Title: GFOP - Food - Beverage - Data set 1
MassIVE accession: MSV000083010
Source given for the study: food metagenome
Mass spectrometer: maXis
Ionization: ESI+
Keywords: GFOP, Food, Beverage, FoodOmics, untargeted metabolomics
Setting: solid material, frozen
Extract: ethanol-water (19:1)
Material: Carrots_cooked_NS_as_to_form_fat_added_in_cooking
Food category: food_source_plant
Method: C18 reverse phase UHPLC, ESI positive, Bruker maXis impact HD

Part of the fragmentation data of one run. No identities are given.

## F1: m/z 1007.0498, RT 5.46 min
strong (>30%): 638.3503 583.3244 475.2231 340.1610 326.1700 300.1915 227.1019 201.1234
medium (5-30%): 584.3273 476.2242 455.2640 453.2467 342.1792 199.1087

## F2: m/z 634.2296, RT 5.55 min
strong (>30%): 323.1265 291.1003 121.0279
medium (5-30%): 461.1596 341.1377 337.1028 324.1262 292.1012 263.1071 122.0316
weak (<5%): 137.0578

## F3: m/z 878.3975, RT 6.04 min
strong (>30%): 308.1257
medium (5-30%): 326.1362 309.1288
weak (<5%): 593.2603 327.1393 310.1318

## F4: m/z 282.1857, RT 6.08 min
strong (>30%): 201.0545 143.0477 135.0435
medium (5-30%): 282.1861 182.0961 173.0576 171.0442 168.0818 159.0433 115.0536
weak (<5%): 210.0910 196.1122 151.1010 145.0596

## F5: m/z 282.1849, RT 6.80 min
strong (>30%): 198.9658 184.0730 136.9311 124.9998 104.1065
medium (5-30%): 182.0968 180.9563 172.9502 168.0816 162.9467 154.9408 149.0132 139.0312 131.0017

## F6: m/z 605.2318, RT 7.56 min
strong (>30%): 291.1221 83.0499
medium (5-30%): 447.1344 292.1251 191.0690 133.0644 84.0527
weak (<5%): 429.1356 293.1313 247.1331 192.0702

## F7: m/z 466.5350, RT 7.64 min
strong (>30%): 466.5353
medium (5-30%): 464.3080 463.3021

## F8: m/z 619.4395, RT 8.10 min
strong (>30%): 619.4395 540.0054
medium (5-30%): 558.0164 477.9888 475.9933 415.9711 393.9694
weak (<5%): 541.0074 457.9830 455.9892 413.9752 351.9606 331.9540 289.9398

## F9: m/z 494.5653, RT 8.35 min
strong (>30%): 494.5650
medium (5-30%): 491.2972 441.2198 364.1730 363.1726 307.1111 251.0459
weak (<5%): 308.1033

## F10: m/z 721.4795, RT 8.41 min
strong (>30%): 599.5048 596.4731 595.4728 577.5175 184.0718 148.9976
medium (5-30%): 600.5041 598.4953 597.4804 573.4847 337.2787 263.2335 261.2184 135.1185

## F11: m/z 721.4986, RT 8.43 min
strong (>30%): 721.5049
medium (5-30%): 600.5121 599.5041 597.4859 596.4745 595.4713 577.5168 184.0737 148.9961
weak (<5%): 598.4982 337.2716 335.2584 261.2175 183.0437

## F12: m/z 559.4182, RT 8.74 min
strong (>30%): 559.4167
medium (5-30%): 558.3409

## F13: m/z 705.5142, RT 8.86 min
strong (>30%): 705.5143
medium (5-30%): 577.5141 576.5089 561.4836 365.1081
weak (<5%): 575.4942 574.5055 184.0702 109.1024

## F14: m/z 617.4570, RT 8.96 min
strong (>30%): 617.4608 540.0059
medium (5-30%): 558.0182 477.9892 475.9915 455.9856 413.9777 393.9695
weak (<5%): 602.0246 457.9847 415.9718 351.9604 331.9544 125.9917

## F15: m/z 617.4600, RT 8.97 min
strong (>30%): 617.4604 540.0057
medium (5-30%): 558.0172 477.9884 475.9957 455.9907 413.9750 393.9720
weak (<5%): 415.9782 414.9588 351.9603 331.9496 309.9495 289.9430

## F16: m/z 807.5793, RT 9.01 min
strong (>30%): 807.5800 184.0733
medium (5-30%): 146.9821
weak (<5%): 805.5664 747.4970 623.5106 576.5184 575.5091 185.0755 86.0960

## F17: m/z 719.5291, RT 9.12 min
strong (>30%): 719.5267
medium (5-30%): 595.4698 576.5074 575.5047 573.4846 148.9963
weak (<5%): 598.4866 597.4871 596.4758 577.5200 574.4934 263.2375 184.0725 95.0882

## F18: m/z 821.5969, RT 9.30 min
strong (>30%): 821.5953
weak (<5%): 575.4990 184.0712

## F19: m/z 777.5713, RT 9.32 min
strong (>30%): 777.5698
medium (5-30%): 184.0734
weak (<5%): 721.4841 602.5229 597.4879 575.5040 146.9803

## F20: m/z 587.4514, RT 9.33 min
strong (>30%): 587.4501
weak (<5%): 558.0103

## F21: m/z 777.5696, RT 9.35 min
strong (>30%): 777.5701 184.0730
weak (<5%): 722.4836 721.4855 597.4918 575.5084 185.0799 146.9766

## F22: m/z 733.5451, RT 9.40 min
strong (>30%): 733.5443
weak (<5%): 184.0742

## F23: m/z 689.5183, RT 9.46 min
strong (>30%): 689.5186
weak (<5%): 563.4914 562.4937 561.4875 183.0438

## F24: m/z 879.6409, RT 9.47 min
strong (>30%): 879.6367
weak (<5%): 877.7264 875.6823 601.5175 575.4984 500.3116 365.1059 306.9718 305.9798 283.0203

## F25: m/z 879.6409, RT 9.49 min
strong (>30%): 879.6376
weak (<5%): 877.6655 575.5119 500.3237 305.9834 283.9994 283.0121 268.0019

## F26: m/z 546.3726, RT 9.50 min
strong (>30%): 546.3743
medium (5-30%): 544.4340 543.4199
weak (<5%): 333.1893

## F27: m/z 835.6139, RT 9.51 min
strong (>30%): 835.6134
medium (5-30%): 575.5026
weak (<5%): 577.5132 576.5049 573.4894 239.2402 184.0742

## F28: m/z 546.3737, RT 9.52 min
strong (>30%): 546.3754

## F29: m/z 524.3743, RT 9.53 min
strong (>30%): 522.6003
medium (5-30%): 381.3298

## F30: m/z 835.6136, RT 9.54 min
strong (>30%): 835.6119
weak (<5%): 577.5153 576.5016 575.5053 573.4891 184.0733

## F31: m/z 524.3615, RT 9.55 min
strong (>30%): 524.3616 522.5999
weak (<5%): 381.3227 333.1839 184.0726

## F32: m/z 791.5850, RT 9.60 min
strong (>30%): 791.5863
weak (<5%): 668.5313 667.5328 387.2906 337.2711 331.2629 186.0758 184.0720

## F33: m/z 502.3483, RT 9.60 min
strong (>30%): 502.3482
medium (5-30%): 500.4003 499.3998
weak (<5%): 324.3261

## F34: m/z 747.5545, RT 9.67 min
strong (>30%): 747.5598
medium (5-30%): 604.5428 603.5349 576.5081 575.5046 148.9969
weak (<5%): 745.4741 622.4880 621.4891 577.5152 337.2744 313.2728 263.2360 184.0730

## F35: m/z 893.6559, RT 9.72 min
strong (>30%): 893.6534
weak (<5%): 724.4978 723.4922 598.4971 597.4810 575.5034 169.1961 148.9988

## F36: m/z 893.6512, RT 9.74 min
strong (>30%): 893.6551
weak (<5%): 891.7206 724.4951 723.4956 597.4756 575.5128 148.9976

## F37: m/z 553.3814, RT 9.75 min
strong (>30%): 553.3829
medium (5-30%): 551.6345 550.6218
weak (<5%): 377.2142 333.1861 289.1516

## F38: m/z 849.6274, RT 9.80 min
strong (>30%): 849.6280
weak (<5%): 846.3994 590.5319 589.5189 575.5062 184.0725

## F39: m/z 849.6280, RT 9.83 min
strong (>30%): 849.6281
weak (<5%): 846.4055 601.5163 589.5173 575.5048 184.0744

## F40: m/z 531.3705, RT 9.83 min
strong (>30%): 531.3681
medium (5-30%): 417.2593 361.1899 333.1835 133.0869
weak (<5%): 529.4144 366.1072

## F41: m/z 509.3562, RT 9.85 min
strong (>30%): 509.3548
weak (<5%): 507.3396 505.3329 490.5330 289.1641

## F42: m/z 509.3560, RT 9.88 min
strong (>30%): 509.3574
medium (5-30%): 506.5672

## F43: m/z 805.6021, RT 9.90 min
strong (>30%): 805.6019
medium (5-30%): 184.0742
weak (<5%): 748.5020 747.4928 623.5111 601.5181 575.5062 146.9799 101.0700

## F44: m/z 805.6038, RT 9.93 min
strong (>30%): 805.6008
medium (5-30%): 184.0722
weak (<5%): 803.5933 748.4915 747.4935 746.4807 745.4846 666.5214 624.5126 623.5013 601.5220 575.5052 146.9792 101.0711

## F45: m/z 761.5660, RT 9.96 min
strong (>30%): 761.5746 575.5039 184.0732
medium (5-30%): 759.5699 758.5264 758.0187 577.5113 576.5076 573.4890 185.0766
weak (<5%): 759.0290 574.4892 239.2350 183.0410

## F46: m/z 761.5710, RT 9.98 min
strong (>30%): 761.5751 575.5045 184.0730
medium (5-30%): 758.5302 758.0186 576.5062 185.0761
weak (<5%): 759.5686 759.0228 577.5125 573.4907 313.2747 263.2371 239.2368

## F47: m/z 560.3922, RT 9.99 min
strong (>30%): 560.3907
weak (<5%): 333.1875 289.1591

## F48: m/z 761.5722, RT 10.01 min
strong (>30%): 761.5762 575.5034 184.0728
medium (5-30%): 759.5711 758.5701 577.5104 576.5063 573.4908 185.0753
weak (<5%): 758.0175 313.2710 263.2388 239.2341 183.0412

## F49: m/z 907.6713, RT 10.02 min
strong (>30%): 907.6700
weak (<5%): 745.4850 597.4793 575.4961 305.9769 184.0740

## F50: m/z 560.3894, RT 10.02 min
strong (>30%): 560.3911
weak (<5%): 559.3956

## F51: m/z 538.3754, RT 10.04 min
strong (>30%): 538.3756 536.6130
weak (<5%): 536.5232 536.3284 535.3234 299.3071 284.3307 282.2796

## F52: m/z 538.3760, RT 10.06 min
strong (>30%): 538.3743 536.6119
medium (5-30%): 282.2789
weak (<5%): 536.5312 535.3289 289.1547 284.2944

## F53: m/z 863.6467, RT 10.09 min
strong (>30%): 863.6433
weak (<5%): 603.5356 601.5173 575.5106 521.5081 520.5075 512.1969 283.0218 265.2734 264.2676 166.0978 139.0867

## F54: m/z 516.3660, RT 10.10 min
strong (>30%): 516.8636 516.3654

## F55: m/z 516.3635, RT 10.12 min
strong (>30%): 516.3625
weak (<5%): 515.3497

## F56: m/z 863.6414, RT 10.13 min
strong (>30%): 863.6437
weak (<5%): 860.5146 818.4213 786.5410 601.5152 600.5090 575.5043 521.5148 520.5098 512.1980 502.4936 283.0207 264.2698 166.0982

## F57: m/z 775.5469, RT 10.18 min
strong (>30%): 184.0731
medium (5-30%): 772.5891 631.5598 630.5519 602.5256 601.5184 575.5001 336.2601 335.2581 261.2208
weak (<5%): 613.4787 505.3357 447.2912 185.0727

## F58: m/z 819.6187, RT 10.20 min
strong (>30%): 819.6177
medium (5-30%): 575.5057 124.0867
weak (<5%): 631.5688 598.4865 597.4960 577.5106 576.5068 573.4868 337.1624 184.0738 123.0884 118.0845 116.0703

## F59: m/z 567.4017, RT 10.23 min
strong (>30%): 567.3989
medium (5-30%): 310.3105 298.2702 282.3156 282.2792 280.2605 254.2845
weak (<5%): 565.3378 563.3727 327.3347 299.3039 299.2738 289.1650 283.2838

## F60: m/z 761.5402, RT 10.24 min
strong (>30%): 576.5060 575.5029 184.0730
medium (5-30%): 577.5089 573.4865 313.2741
weak (<5%): 759.5749 758.5728 574.4907 263.2350 239.2380 185.0774 183.0412 109.1007
